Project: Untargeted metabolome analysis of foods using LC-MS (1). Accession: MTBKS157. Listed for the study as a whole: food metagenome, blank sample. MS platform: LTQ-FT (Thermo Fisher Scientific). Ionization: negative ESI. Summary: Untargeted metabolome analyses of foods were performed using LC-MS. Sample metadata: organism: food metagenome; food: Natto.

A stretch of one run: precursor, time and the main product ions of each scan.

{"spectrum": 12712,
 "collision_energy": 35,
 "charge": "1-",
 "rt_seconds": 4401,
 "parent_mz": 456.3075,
 "mass": [439.3627,438.3618,339.4200],
 "intensity": [0.09,1.00,0.02]}

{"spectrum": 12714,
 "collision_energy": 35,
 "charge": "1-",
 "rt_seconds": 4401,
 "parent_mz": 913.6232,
 "mass": [895.3770,884.2016,877.2072,869.5307,851.4402,849.5259,837.5940,835.0622,456.4000,438.4265],
 "intensity": [0.52,0.11,0.12,1.00,0.36,0.08,0.12,0.09,0.39,0.49]}

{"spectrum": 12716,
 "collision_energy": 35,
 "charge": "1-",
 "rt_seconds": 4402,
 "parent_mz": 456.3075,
 "mass": [439.3871,438.3552,339.3104],
 "intensity": [0.09,1.00,0.02]}

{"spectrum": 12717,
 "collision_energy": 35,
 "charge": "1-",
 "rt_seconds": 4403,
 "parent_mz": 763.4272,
 "mass": [719.5003,702.4444,631.5882,613.4579,553.4325,551.4800,455.4496,435.4031,419.2572,407.4306],
 "intensity": [0.08,0.08,0.05,1.00,0.06,0.12,0.47,0.13,0.07,0.16]}

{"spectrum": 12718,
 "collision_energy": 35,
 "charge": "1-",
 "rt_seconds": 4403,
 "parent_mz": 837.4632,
 "mass": [818.5773,795.5408,777.4110,751.4345,733.4399,615.4665,559.4146,553.4492,457.4460,437.4410],
 "intensity": [0.07,1.00,0.36,0.08,0.55,0.23,0.13,0.03,0.13,0.06]}

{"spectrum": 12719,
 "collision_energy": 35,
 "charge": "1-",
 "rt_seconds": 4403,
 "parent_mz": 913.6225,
 "mass": [895.4833,883.7991,869.6594,867.3768,851.5438,784.5573,783.8369,456.3934,438.3681,338.4192],
 "intensity": [0.95,0.13,0.95,0.26,0.27,0.12,0.14,0.43,1.00,0.15]}

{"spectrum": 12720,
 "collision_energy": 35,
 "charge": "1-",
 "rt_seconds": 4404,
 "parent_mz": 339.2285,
 "mass": [321.2085,296.2215,267.2422,265.3164,252.2183,185.1092,184.1259,142.1055],
 "intensity": [0.04,1.00,0.20,0.05,0.03,0.06,0.26,0.03]}

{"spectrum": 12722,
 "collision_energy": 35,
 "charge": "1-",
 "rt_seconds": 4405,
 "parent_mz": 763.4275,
 "mass": [702.4260,631.5045,613.4103,551.4003,523.3914,455.4755,435.4337,423.3317,407.3902,283.2600],
 "intensity": [0.06,0.06,1.00,0.07,0.05,0.50,0.10,0.05,0.16,0.12]}

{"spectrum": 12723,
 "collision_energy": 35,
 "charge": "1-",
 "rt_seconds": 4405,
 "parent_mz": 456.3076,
 "mass": [439.3438,438.3412,339.4036],
 "intensity": [0.27,1.00,0.02]}

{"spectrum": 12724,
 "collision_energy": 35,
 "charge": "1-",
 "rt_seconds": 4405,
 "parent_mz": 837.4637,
 "mass": [819.6673,818.7127,795.4397,777.5428,776.7224,751.6376,733.4485,615.4109,559.3071,457.4361],
 "intensity": [0.03,0.03,1.00,0.26,0.06,0.04,0.33,0.18,0.06,0.10]}

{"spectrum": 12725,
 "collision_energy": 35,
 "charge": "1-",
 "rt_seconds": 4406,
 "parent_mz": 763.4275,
 "mass": [631.4388,614.5283,613.4372,552.5108,456.4011,455.4381,436.4707,435.4098,391.2496,283.3307],
 "intensity": [0.07,0.57,1.00,0.09,0.27,0.51,0.09,0.17,0.07,0.11]}

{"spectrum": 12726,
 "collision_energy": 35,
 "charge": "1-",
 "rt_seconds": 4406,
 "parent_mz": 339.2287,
 "mass": [321.3642,296.2172,267.3086,265.2330,252.2980,185.1376,184.1257,142.0086],
 "intensity": [0.05,1.00,0.20,0.04,0.05,0.05,0.24,0.03]}

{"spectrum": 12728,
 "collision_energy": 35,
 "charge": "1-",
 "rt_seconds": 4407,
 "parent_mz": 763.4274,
 "mass": [746.4310,614.4982,613.4440,551.4133,456.4501,455.3820,436.7367,435.4327,408.4866,407.3917],
 "intensity": [0.23,1.00,0.85,0.20,0.36,0.60,0.20,0.16,0.22,0.18]}

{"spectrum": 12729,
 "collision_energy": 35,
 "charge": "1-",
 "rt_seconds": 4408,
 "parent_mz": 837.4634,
 "mass": [796.5533,795.5011,778.5051,777.5279,734.6379,733.5008,616.5218,615.5724,559.3751,457.4463],
 "intensity": [0.47,1.00,0.14,0.34,0.08,0.29,0.06,0.14,0.06,0.11]}

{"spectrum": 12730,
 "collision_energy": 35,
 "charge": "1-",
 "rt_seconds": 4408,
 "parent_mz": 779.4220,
 "mass": [717.4682,705.3641,629.4624,603.5363,585.5359,551.3186,471.5034,469.3529],
 "intensity": [0.07,0.07,1.00,0.06,0.20,0.05,0.18,0.03]}

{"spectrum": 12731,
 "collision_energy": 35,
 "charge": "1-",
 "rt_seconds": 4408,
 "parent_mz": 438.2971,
 "mass": [395.4815,394.3805,350.3709,338.3384,324.3019,240.2524],
 "intensity": [0.26,1.00,0.02,0.17,0.02,0.07]}

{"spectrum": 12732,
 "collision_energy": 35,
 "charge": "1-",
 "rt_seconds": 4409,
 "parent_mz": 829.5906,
 "mass": [811.4498,798.5552,785.8295,785.1666,670.8012,655.5632,652.4038,625.2901,608.4647,523.1932],
 "intensity": [1.00,0.14,0.33,0.46,0.31,0.14,0.14,0.14,0.14,0.14]}

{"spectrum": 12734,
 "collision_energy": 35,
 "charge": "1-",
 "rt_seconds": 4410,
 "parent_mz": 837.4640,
 "mass": [796.4730,795.4730,778.5862,777.5129,751.4822,734.6099,733.4909,616.4966,615.5372,457.5001],
 "intensity": [0.49,1.00,0.14,0.32,0.05,0.10,0.25,0.05,0.15,0.09]}

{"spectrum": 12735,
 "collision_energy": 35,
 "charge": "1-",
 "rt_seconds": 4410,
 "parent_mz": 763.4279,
 "mass": [614.4747,613.4471,551.3572,456.4811,455.5264,436.5080,435.4536,419.3839,408.4838,407.3969],
 "intensity": [0.75,1.00,0.10,0.29,0.56,0.10,0.13,0.08,0.10,0.13]}

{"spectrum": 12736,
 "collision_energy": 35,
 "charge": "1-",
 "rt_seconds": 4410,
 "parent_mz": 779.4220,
 "mass": [717.5724,705.4533,629.4644,603.3881,585.5533,567.5670,551.2933,471.4640],
 "intensity": [0.06,0.06,1.00,0.04,0.17,0.02,0.03,0.12]}

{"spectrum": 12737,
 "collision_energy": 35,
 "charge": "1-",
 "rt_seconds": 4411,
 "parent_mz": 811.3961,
 "mass": [793.6058,792.5251,781.3214,780.1462,767.6208,766.4194,765.5078,749.2633,558.4267,469.3040],
 "intensity": [0.66,1.00,0.47,0.65,0.51,0.67,0.61,0.19,0.17,0.19]}

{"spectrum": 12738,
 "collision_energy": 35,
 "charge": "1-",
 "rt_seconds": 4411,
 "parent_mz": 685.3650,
 "mass": [639.2050,415.3198,397.2332],
 "intensity": [1.00,0.03,0.10]}

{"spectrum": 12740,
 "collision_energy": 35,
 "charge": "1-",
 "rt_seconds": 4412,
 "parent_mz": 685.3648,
 "mass": [639.2443,415.2542,397.2720],
 "intensity": [1.00,0.03,0.12]}

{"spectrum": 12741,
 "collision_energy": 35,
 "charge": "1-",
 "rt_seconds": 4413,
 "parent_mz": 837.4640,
 "mass": [796.4963,795.4599,778.5555,777.5049,751.5734,734.4273,733.4666,616.5129,615.5383,457.4890],
 "intensity": [0.44,1.00,0.13,0.27,0.04,0.08,0.20,0.05,0.15,0.11]}

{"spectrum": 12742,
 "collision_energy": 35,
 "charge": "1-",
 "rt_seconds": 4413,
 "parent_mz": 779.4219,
 "mass": [717.5480,705.3879,629.4731,603.5090,585.4633,551.2977,477.3066,471.4218],
 "intensity": [0.07,0.10,1.00,0.05,0.22,0.05,0.03,0.15]}

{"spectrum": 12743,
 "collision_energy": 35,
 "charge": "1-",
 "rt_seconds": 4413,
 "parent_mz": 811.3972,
 "mass": [793.5513,792.4443,780.4836,767.5634,766.5364,765.4556,764.6429,693.6154,677.8853,629.3318],
 "intensity": [0.76,0.21,1.00,0.72,0.59,0.45,0.31,0.23,0.19,0.19]}

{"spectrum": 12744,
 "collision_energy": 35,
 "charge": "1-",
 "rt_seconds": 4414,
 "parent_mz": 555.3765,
 "mass": [537.4024,511.3867,438.3431,424.4388],
 "intensity": [0.71,0.02,1.00,0.19]}

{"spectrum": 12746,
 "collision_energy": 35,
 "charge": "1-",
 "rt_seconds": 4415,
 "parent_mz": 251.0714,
 "mass": [237.2031,233.0843,223.1517,222.2782,209.2513,208.1141,207.2330,206.1926,148.8107],
 "intensity": [0.05,0.04,0.24,0.07,0.04,0.06,1.00,0.09,0.04]}

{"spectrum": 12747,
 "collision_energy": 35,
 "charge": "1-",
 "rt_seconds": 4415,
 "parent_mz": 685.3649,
 "mass": [639.2110,415.2986,397.2617],
 "intensity": [1.00,0.02,0.12]}

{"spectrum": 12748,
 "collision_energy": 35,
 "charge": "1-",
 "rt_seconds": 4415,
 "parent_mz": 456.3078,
 "mass": [438.3628,339.3572,313.3586],
 "intensity": [1.00,0.05,0.04]}

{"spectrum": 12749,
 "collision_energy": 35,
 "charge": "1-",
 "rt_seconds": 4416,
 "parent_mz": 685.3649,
 "mass": [640.2427,639.2236,397.2455],
 "intensity": [0.13,1.00,0.08]}

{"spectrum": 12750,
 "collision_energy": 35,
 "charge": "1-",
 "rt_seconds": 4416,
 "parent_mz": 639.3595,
 "mass": [415.1746,397.2123,253.0819,235.1091],
 "intensity": [0.16,1.00,0.03,0.05]}

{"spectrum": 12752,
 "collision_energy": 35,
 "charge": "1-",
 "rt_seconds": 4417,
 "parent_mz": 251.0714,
 "mass": [223.0654,221.9014,209.1352,208.0080,207.1941,206.0910,149.0157,139.1650],
 "intensity": [0.33,0.10,0.09,0.23,1.00,0.06,0.04,0.03]}

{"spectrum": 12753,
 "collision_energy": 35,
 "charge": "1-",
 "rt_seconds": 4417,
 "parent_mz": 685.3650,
 "mass": [640.2689,639.2338,415.2200,398.2791,397.2540],
 "intensity": [0.18,1.00,0.02,0.02,0.08]}

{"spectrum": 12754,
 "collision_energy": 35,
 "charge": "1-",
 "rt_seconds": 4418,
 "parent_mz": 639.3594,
 "mass": [415.1978,397.2396,253.1141,235.0688],
 "intensity": [0.18,1.00,0.02,0.05]}

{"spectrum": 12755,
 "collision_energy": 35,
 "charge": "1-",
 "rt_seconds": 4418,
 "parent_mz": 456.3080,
 "mass": [438.3343,339.3518,313.3342],
 "intensity": [1.00,0.05,0.04]}

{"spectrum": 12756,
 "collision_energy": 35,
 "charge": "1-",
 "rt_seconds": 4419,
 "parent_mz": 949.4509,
 "mass": [931.5725,930.6945,927.5224,914.5541,913.5784,906.4104,905.5384,904.5587,867.9690,867.2143],
 "intensity": [0.46,0.51,0.41,0.21,0.29,0.23,1.00,0.25,0.36,0.22]}

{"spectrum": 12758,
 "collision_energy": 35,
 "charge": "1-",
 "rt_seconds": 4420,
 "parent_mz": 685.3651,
 "mass": [640.3526,639.2144,415.3802,397.1945],
 "intensity": [0.04,1.00,0.02,0.07]}

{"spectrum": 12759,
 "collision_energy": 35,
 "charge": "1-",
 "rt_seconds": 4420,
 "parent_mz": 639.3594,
 "mass": [415.2944,397.1600,253.1310,235.1683],
 "intensity": [0.13,1.00,0.02,0.05]}

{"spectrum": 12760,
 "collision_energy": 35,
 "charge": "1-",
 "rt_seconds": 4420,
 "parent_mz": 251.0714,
 "mass": [236.0309,224.2393,223.1452,222.1905,214.8598,208.0653,207.1534,195.1947,179.0542,168.9787],
 "intensity": [0.03,0.05,0.32,0.14,0.03,0.19,1.00,0.04,0.06,0.03]}

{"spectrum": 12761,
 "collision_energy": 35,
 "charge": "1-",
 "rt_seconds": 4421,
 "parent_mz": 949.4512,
 "mass": [913.7567,911.6752,849.6611,832.1973,803.4507,799.0918,774.3506,703.2303,668.3632,628.8984],
 "intensity": [0.23,0.45,0.28,0.89,0.21,0.39,1.00,0.25,0.21,0.28]}

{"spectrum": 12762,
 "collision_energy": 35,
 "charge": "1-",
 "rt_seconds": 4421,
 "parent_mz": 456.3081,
 "mass": [438.3503,339.2740,313.3737],
 "intensity": [1.00,0.07,0.06]}

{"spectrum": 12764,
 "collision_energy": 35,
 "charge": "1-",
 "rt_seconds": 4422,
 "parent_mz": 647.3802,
 "mass": [629.4166,603.2244,602.5234,587.4545,546.3707,471.5236,470.9114,451.4874,439.4454,433.3767],
 "intensity": [0.30,0.10,0.16,0.50,0.38,0.82,0.12,0.33,1.00,0.11]}

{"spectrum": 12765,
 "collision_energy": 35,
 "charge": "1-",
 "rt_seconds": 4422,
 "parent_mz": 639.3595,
 "mass": [622.6080,621.6942,596.4140,416.1451,415.1545,398.2629,397.1615,305.1498,236.0855,235.1897],
 "intensity": [0.02,0.03,0.03,0.10,0.17,0.67,1.00,0.03,0.02,0.07]}

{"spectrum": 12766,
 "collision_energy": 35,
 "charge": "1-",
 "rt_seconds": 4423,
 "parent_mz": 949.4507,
 "mass": [931.5062,930.7789,918.1744,917.2820,905.0062,887.6477,873.5061,828.2731,692.4201,639.4199],
 "intensity": [0.76,1.00,0.40,0.34,0.31,0.38,0.40,0.27,0.25,0.48]}

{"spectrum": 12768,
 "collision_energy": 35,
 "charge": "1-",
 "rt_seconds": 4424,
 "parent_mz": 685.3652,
 "mass": [669.4024,668.5529,643.5196,641.2870,640.3769,639.2093,417.3589,399.3168,398.2560,397.1376],
 "intensity": [0.03,0.05,0.03,1.00,0.74,0.06,0.02,0.07,0.08,0.05]}

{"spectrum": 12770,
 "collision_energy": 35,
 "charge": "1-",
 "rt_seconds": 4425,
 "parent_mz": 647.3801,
 "mass": [629.2775,587.4954,547.4440,546.5169,471.5052,469.4786,453.3272,451.5041,439.4579,433.3638],
 "intensity": [0.27,0.61,0.09,0.23,0.88,0.19,0.06,0.43,1.00,0.09]}

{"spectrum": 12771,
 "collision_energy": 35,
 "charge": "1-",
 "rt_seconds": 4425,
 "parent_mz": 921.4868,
 "mass": [902.4896,879.6288,821.4628,795.4095,759.4868,741.4666,679.5732,651.5053,583.5817,563.3988],
 "intensity": [0.08,0.07,1.00,0.13,0.10,0.48,0.06,0.10,0.23,0.08]}

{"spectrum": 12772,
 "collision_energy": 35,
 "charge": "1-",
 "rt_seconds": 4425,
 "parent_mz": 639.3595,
 "mass": [621.9746,596.4842,594.4391,416.2551,415.2457,398.2136,397.1805,253.1870,235.0222],
 "intensity": [0.04,0.02,0.02,0.12,0.16,0.79,1.00,0.04,0.04]}

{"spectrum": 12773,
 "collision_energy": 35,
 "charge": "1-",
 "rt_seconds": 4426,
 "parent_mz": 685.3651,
 "mass": [669.5115,641.3607,640.4827,639.2065,399.3339,398.1926],
 "intensity": [0.05,1.00,0.28,0.05,0.06,0.06]}

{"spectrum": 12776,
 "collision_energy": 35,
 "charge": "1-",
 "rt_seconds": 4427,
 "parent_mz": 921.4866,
 "mass": [879.5689,821.6006,795.5971,759.2886,741.5430,679.4857,651.5700,583.4898,563.4293,457.5554],
 "intensity": [0.07,1.00,0.04,0.04,0.47,0.04,0.11,0.12,0.04,0.07]}

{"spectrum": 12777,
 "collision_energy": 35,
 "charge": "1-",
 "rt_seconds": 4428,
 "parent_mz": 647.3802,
 "mass": [629.5350,603.4432,587.5253,547.5569,546.6249,471.4520,470.3797,451.3109,439.4587,435.3987],
 "intensity": [0.21,0.07,0.70,0.10,0.09,0.61,0.06,0.22,1.00,0.06]}

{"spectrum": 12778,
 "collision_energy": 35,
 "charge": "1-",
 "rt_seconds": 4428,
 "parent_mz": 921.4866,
 "mass": [880.5651,879.5191,822.5050,821.5311,759.4536,742.4500,741.4695,651.5472,584.4203,583.5401],
 "intensity": [0.12,0.10,0.56,1.00,0.13,0.29,0.81,0.18,0.10,0.22]}

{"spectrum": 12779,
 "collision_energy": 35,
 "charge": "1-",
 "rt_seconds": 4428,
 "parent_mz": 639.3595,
 "mass": [622.6267,621.5642,416.1655,415.3065,398.2630,397.1518,253.1607,235.1051],
 "intensity": [0.02,0.04,0.09,0.14,0.74,1.00,0.03,0.05]}

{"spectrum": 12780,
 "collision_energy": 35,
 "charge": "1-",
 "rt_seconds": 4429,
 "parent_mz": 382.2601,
 "mass": [364.2288,352.3656,320.3722,295.2964],
 "intensity": [0.03,1.00,0.02,0.03]}

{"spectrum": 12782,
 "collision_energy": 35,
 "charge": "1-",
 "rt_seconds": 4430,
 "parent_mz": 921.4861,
 "mass": [879.5153,821.5586,795.6500,759.4406,741.4764,679.5331,651.5551,583.5259,563.6011,457.4069],
 "intensity": [0.05,1.00,0.09,0.11,0.53,0.05,0.13,0.18,0.07,0.05]}

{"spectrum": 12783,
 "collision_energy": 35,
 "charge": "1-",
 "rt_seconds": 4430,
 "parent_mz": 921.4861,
 "mass": [879.4822,822.5765,821.5340,795.5187,759.4438,742.5691,741.4791,651.4521,584.5751,583.4938],
 "intensity": [0.13,0.48,1.00,0.09,0.11,0.24,0.63,0.08,0.08,0.20]}

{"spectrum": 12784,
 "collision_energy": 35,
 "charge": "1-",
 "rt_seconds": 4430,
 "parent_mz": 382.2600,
 "mass": [364.2761,352.2960,295.3304],
 "intensity": [0.03,1.00,0.03]}

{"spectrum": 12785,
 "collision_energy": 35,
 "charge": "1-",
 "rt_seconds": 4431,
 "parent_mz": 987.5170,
 "mass": [969.3398,957.7371,956.6865,943.7273,925.5472,924.5447,915.0773,899.8756,845.5646,539.6420],
 "intensity": [0.83,0.70,0.45,1.00,0.34,0.68,0.44,0.41,0.54,0.78]}

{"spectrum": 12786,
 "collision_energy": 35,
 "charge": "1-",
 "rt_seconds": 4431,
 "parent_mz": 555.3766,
 "mass": [537.5057,511.3419,438.3948,424.4055],
 "intensity": [0.64,0.03,1.00,0.11]}

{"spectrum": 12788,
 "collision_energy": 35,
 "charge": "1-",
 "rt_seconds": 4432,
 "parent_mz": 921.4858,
 "mass": [879.5396,822.5413,821.4905,795.5347,742.5181,741.4476,652.5438,651.5069,583.4263,563.4868],
 "intensity": [0.07,0.54,1.00,0.08,0.26,0.55,0.06,0.09,0.15,0.07]}

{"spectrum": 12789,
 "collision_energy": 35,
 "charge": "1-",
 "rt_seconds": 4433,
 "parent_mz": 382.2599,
 "mass": [364.3376,352.2961,295.2237],
 "intensity": [0.03,1.00,0.04]}

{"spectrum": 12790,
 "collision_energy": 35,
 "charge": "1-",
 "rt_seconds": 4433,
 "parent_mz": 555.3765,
 "mass": [537.4289,438.3146,424.4031],
 "intensity": [0.61,1.00,0.08]}

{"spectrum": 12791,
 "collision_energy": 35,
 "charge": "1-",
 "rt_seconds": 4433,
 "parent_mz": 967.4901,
 "mass": [949.2317,938.3190,929.3702,923.5340,922.5713,913.5757,863.4075,792.0417,647.2044,497.5193],
 "intensity": [1.00,0.15,0.13,0.22,0.12,0.23,0.18,0.16,0.17,0.12]}

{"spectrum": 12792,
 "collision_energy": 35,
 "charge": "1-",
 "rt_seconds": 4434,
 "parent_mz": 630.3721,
 "mass": [612.3372,600.3922,586.3844,568.3987,556.4272,543.4160,499.4604,354.3882],
 "intensity": [0.05,0.13,1.00,0.04,0.10,0.07,0.06,0.05]}

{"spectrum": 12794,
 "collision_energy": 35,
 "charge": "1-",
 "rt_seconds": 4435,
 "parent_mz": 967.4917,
 "mass": [949.6580,948.9759,945.5486,940.5947,929.6035,923.6504,863.4630,780.5755,767.6368,509.5466],
 "intensity": [1.00,0.41,0.55,0.35,0.34,0.38,0.39,0.30,0.29,0.86]}

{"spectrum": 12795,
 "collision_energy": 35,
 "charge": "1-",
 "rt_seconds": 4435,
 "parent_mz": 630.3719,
 "mass": [612.5078,600.4667,586.3530,568.5261,556.4879,543.3979,499.3964,354.4119],
 "intensity": [0.04,0.16,1.00,0.05,0.11,0.07,0.05,0.05]}

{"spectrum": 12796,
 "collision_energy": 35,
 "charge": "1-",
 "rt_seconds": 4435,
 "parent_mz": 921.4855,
 "mass": [880.5110,878.6177,823.5349,822.5630,821.6401,743.5699,742.4576,741.6895,584.4734,583.4650],
 "intensity": [0.14,0.10,0.49,1.00,0.22,0.23,0.78,0.19,0.18,0.09]}

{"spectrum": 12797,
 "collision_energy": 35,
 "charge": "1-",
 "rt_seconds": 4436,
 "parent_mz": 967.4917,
 "mass": [950.6703,949.2852,925.6998,924.7761,924.0225,923.1332,873.5897,864.3564,717.6872,510.4170],
 "intensity": [0.94,1.00,0.39,0.54,0.87,0.31,0.33,0.33,0.49,0.27]}

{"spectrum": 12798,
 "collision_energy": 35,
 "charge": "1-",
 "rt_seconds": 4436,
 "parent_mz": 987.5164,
 "mass": [970.1008,958.5273,957.4658,952.2263,944.4563,943.6584,902.8083,885.4681,664.7446,530.4198],
 "intensity": [1.00,0.75,0.56,0.40,0.31,0.48,0.34,0.30,0.27,0.34]}

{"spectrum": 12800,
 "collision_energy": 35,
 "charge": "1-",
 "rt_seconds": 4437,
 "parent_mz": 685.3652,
 "mass": [639.3079,415.1342,397.1933],
 "intensity": [1.00,0.03,0.13]}

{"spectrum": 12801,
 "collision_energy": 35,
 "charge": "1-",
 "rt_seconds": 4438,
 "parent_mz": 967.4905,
 "mass": [949.3044,925.6910,923.6843,922.2324,907.6527,863.6342,821.6542,665.2619,524.8547,509.4426],
 "intensity": [1.00,0.67,0.22,0.19,0.20,0.30,0.28,0.18,0.17,0.54]}

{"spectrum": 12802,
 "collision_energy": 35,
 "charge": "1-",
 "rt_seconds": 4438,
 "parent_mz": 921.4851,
 "mass": [879.8090,823.5289,822.3703,796.6047,743.5154,742.4997,741.6866,680.5129,652.5827,584.3713],
 "intensity": [0.08,0.39,1.00,0.08,0.18,0.54,0.15,0.09,0.10,0.14]}

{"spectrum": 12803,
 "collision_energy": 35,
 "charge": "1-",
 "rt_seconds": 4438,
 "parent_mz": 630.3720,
 "mass": [612.4842,600.4464,586.3845,568.3377,556.4861,543.3129,499.3837,354.4326],
 "intensity": [0.05,0.16,1.00,0.05,0.09,0.07,0.05,0.02]}

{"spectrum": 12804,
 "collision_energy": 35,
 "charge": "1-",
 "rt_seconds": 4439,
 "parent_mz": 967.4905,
 "mass": [950.4834,949.6187,944.1176,926.6226,925.3998,923.6089,863.5644,717.6732,510.3671,509.4771],
 "intensity": [0.74,1.00,0.46,0.47,0.65,0.43,0.48,0.33,0.32,0.68]}

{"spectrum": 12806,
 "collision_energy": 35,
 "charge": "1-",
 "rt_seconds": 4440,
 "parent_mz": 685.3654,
 "mass": [639.3153,638.6955,397.3094],
 "intensity": [1.00,0.13,0.07]}

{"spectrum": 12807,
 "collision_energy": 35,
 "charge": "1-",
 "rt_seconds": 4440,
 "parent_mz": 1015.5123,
 "mass": [997.8438,997.1104,979.9158,971.3733,970.7043,943.4786,940.8656,928.5575,816.9849,739.0630],
 "intensity": [0.24,1.00,0.23,0.77,0.28,0.24,0.23,0.19,0.22,0.18]}

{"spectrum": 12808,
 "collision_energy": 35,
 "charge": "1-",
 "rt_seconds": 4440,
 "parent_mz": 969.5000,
 "mass": [951.5084,950.3251,926.5040,925.5983,907.6755,823.5061,761.3483,643.4813,553.4050,485.4338],
 "intensity": [1.00,0.24,0.23,0.20,0.27,0.23,0.21,0.39,0.40,0.26]}

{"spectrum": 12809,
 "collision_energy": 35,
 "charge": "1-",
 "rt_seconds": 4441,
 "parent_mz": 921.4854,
 "mass": [880.4429,823.5475,822.5965,821.8912,760.5419,743.4957,742.4566,741.6289,652.6303,584.5250],
 "intensity": [0.15,0.68,1.00,0.44,0.13,0.29,0.93,0.17,0.26,0.16]}

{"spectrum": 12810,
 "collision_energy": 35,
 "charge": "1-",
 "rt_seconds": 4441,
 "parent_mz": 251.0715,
 "mass": [233.2002,223.1455,222.1408,215.0514,209.0727,208.0472,207.1580,183.2128,179.0758,149.1055],
 "intensity": [0.23,0.49,0.30,0.04,0.17,0.35,1.00,0.06,0.05,0.07]}

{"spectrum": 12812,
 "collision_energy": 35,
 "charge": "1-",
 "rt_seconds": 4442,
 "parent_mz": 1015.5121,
 "mass": [998.7394,997.3180,992.9164,991.1118,911.9384,886.7073,835.2386,791.6084,753.3850,606.3574],
 "intensity": [0.29,1.00,0.28,0.44,0.27,0.39,0.20,0.43,0.33,0.20]}

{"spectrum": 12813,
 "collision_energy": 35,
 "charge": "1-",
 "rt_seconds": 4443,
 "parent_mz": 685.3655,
 "mass": [639.2370,397.2746],
 "intensity": [1.00,0.13]}

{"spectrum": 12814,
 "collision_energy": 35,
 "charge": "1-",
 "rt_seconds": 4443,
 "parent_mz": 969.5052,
 "mass": [951.5007,950.5637,907.4670,864.5915,823.3954,761.4848,643.5387,625.4846,553.4688,485.4923],
 "intensity": [1.00,0.22,0.20,0.17,0.26,0.21,0.29,0.17,0.54,0.27]}

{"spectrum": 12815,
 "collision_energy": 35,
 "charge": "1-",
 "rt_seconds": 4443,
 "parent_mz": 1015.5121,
 "mass": [998.0870,991.7595,988.7671,986.6111,972.5936,971.7197,954.5646,927.4404,860.6138,710.7972],
 "intensity": [0.86,0.60,0.50,0.51,0.60,1.00,0.54,0.69,0.53,0.40]}

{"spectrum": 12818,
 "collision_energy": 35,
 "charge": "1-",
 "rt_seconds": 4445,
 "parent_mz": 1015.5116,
 "mass": [997.5323,976.8864,971.1182,956.1404,933.9503,886.8347,884.6001,632.5024,569.5814,503.4763],
 "intensity": [1.00,0.26,0.53,0.28,0.51,0.40,0.20,0.22,0.28,0.20]}

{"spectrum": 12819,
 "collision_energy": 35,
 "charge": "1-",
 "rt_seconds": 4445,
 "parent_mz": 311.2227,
 "mass": [293.2490,291.1873,275.2325,253.2761,235.2531,231.1613,223.1592],
 "intensity": [1.00,0.03,0.41,0.11,0.27,0.03,0.90]}

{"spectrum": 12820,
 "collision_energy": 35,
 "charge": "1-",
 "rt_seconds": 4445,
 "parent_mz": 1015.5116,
 "mass": [1001.0525,998.7075,998.1014,995.1171,971.5217,970.4224,950.2495,906.6031,890.3412,613.7532],
 "intensity": [1.00,0.59,0.53,0.55,0.42,0.44,0.44,0.30,0.23,0.42]}

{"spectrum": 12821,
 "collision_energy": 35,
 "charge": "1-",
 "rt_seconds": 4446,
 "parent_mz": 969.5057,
 "mass": [951.4811,950.4644,864.5047,823.4984,643.5186,625.3751,553.5282,510.4411,485.3559,465.3259],
 "intensity": [1.00,0.21,0.33,0.36,0.40,0.27,0.57,0.18,0.20,0.19]}

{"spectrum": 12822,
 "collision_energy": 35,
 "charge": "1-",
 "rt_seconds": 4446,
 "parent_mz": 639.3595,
 "mass": [594.6068,415.2130,397.2327,253.1218,235.1033],
 "intensity": [0.05,0.17,1.00,0.02,0.06]}

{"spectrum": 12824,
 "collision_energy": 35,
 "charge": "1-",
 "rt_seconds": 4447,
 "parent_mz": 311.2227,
 "mass": [293.2673,291.1921,275.2947,253.1793,235.2599,231.2887,223.1641],
 "intensity": [1.00,0.04,0.40,0.11,0.28,0.04,0.86]}

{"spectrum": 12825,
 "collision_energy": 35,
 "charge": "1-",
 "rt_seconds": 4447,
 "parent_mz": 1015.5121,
 "mass": [999.4476,998.7043,998.0652,985.6470,972.5701,942.6125,940.0435,898.5671,851.3486,692.9028],
 "intensity": [0.22,1.00,0.36,0.67,0.31,0.48,0.21,0.35,0.37,0.29]}

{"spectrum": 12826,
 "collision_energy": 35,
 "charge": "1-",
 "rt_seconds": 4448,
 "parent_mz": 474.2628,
 "mass": [443.4218,277.2724],
 "intensity": [0.02,1.00]}

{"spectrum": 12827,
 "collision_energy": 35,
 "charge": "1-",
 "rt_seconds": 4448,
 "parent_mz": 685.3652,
 "mass": [640.2493,639.2664,415.2661,398.2475,397.2599],
 "intensity": [0.49,1.00,0.03,0.03,0.10]}

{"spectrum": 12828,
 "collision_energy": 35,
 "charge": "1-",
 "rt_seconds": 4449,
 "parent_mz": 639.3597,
 "mass": [595.5657,594.5048,415.2467,397.2177,235.1061],
 "intensity": [0.04,0.03,0.16,1.00,0.04]}

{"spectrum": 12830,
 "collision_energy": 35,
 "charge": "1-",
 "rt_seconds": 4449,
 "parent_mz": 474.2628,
 "mass": [277.2836],
 "intensity": [1.00]}

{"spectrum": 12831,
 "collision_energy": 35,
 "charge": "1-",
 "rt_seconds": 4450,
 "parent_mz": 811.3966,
 "mass": [793.4547,792.3667,780.9393,774.6428,767.5004,766.8263,765.2181,610.6036,470.8571,412.3075],
 "intensity": [0.23,0.39,0.24,0.17,0.21,0.36,1.00,0.17,0.16,0.20]}

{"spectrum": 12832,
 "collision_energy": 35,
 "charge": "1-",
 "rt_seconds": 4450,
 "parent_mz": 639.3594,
 "mass": [621.1738,595.5470,594.5710,415.2530,397.1694,253.1679,235.1143],
 "intensity": [0.02,0.02,0.04,0.18,1.00,0.02,0.05]}

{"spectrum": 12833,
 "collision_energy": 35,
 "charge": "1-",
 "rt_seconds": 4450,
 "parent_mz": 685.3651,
 "mass": [640.3704,639.2393,397.1733],
 "intensity": [0.36,1.00,0.11]}

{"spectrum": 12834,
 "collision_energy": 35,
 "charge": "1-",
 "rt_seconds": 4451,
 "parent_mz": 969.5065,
 "mass": [952.4670,951.4480,907.5032,823.4927,761.4384,643.4224,625.4319,554.5735,553.4520,485.4183],
 "intensity": [0.37,1.00,0.20,0.21,0.14,0.28,0.13,0.11,0.43,0.17]}

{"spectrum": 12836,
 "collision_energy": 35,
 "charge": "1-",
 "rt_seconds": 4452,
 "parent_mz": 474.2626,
 "mass": [277.2342],
 "intensity": [1.00]}

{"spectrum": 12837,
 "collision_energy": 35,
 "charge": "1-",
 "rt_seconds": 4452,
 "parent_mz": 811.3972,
 "mass": [796.2426,793.4428,792.4828,781.6344,780.7082,767.7135,767.0174,765.1664,677.5992,291.1745],
 "intensity": [0.40,0.31,0.27,0.17,0.22,0.26,0.66,1.00,0.16,0.16]}

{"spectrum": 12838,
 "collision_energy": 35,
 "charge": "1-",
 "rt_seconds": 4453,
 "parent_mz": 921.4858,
 "mass": [903.2952,902.6556,861.1263,821.5731,795.6501,741.4491,679.5519,651.6381,583.5513,563.5009],
 "intensity": [0.08,0.07,0.13,1.00,0.07,0.76,0.09,0.22,0.29,0.08]}

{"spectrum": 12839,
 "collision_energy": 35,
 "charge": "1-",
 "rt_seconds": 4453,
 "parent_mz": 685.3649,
 "mass": [667.9586,640.2429,639.2604,415.2818,398.3051,397.2711],
 "intensity": [0.02,0.86,1.00,0.03,0.03,0.08]}

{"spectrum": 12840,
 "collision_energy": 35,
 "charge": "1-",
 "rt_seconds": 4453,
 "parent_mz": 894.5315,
 "mass": [850.5570],
 "intensity": [1.00]}

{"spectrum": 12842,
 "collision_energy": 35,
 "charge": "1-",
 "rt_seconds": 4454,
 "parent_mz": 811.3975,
 "mass": [793.3713,792.4609,789.5361,781.5527,767.5925,765.3084,750.1749,723.4775,694.0637,447.3017],
 "intensity": [0.10,0.34,0.14,0.11,0.31,1.00,0.11,0.18,0.11,0.11]}

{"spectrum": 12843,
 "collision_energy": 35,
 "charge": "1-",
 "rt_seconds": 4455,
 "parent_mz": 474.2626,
 "mass": [278.2625,277.2925,214.0925],
 "intensity": [0.34,1.00,0.02]}

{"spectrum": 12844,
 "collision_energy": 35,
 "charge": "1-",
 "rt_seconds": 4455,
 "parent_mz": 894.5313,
 "mass": [850.5134],
 "intensity": [1.00]}

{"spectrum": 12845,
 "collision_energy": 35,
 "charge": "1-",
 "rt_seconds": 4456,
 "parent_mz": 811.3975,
 "mass": [794.7671,793.9722,782.2979,779.6948,768.6245,767.6204,766.3033,752.9646,751.4699,293.2616],
 "intensity": [0.28,1.00,0.71,0.55,0.46,0.57,0.91,0.26,0.29,0.31]}

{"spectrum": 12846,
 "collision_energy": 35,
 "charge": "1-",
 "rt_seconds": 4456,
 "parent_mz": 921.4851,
 "mass": [903.7105,902.8780,899.7750,877.5995,876.5827,821.5384,741.5608,674.4588,651.3984,563.5425],
 "intensity": [0.31,0.11,0.12,0.12,0.09,1.00,0.46,0.11,0.14,0.17]}

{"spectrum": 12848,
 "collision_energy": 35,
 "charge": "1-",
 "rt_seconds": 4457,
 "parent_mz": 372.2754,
 "mass": [342.3018,328.3100,310.3487,285.3067],
 "intensity": [1.00,0.06,0.07,0.03]}

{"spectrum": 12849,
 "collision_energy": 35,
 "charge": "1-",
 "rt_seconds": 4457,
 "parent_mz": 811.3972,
 "mass": [794.7977,793.9494,789.8660,776.3682,767.6487,766.1028,754.2452,734.2305,492.4873,293.3302],
 "intensity": [0.38,0.59,0.21,0.28,0.64,1.00,0.26,0.15,0.16,0.63]}

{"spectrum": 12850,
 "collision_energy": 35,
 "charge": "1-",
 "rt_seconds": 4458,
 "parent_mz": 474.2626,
 "mass": [278.3263,277.2372],
 "intensity": [1.00,0.60]}

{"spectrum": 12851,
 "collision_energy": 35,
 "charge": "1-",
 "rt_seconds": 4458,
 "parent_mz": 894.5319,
 "mass": [850.5241],
 "intensity": [1.00]}

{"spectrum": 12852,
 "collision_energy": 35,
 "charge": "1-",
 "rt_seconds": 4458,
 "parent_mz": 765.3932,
 "mass": [747.4545,720.4581,615.3661,503.3255,485.2532,480.4374],
 "intensity": [0.02,0.04,0.06,0.64,1.00,0.02]}

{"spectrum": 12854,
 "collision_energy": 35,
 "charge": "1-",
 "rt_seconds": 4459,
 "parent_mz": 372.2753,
 "mass": [342.3042,328.4107,310.4072,285.2424],
 "intensity": [1.00,0.05,0.07,0.03]}

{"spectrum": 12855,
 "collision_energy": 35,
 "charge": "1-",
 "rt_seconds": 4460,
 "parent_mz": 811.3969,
 "mass": [793.8718,782.5337,768.7053,767.5321,766.2651,726.0179,482.2294,475.1789,472.2292,279.3378],
 "intensity": [0.71,0.82,0.55,0.84,1.00,0.47,0.29,0.35,0.32,0.33]}

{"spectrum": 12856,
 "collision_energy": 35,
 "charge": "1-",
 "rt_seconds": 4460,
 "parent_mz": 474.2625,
 "mass": [278.2525,277.3216,214.1397],
 "intensity": [1.00,0.90,0.03]}

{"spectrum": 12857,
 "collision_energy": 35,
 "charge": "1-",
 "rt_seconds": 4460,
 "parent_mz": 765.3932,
 "mass": [747.0373,721.5826,720.6495,615.5032,503.3134,485.2906,457.3907,419.4641],
 "intensity": [0.03,0.03,0.02,0.04,0.56,1.00,0.06,0.02]}
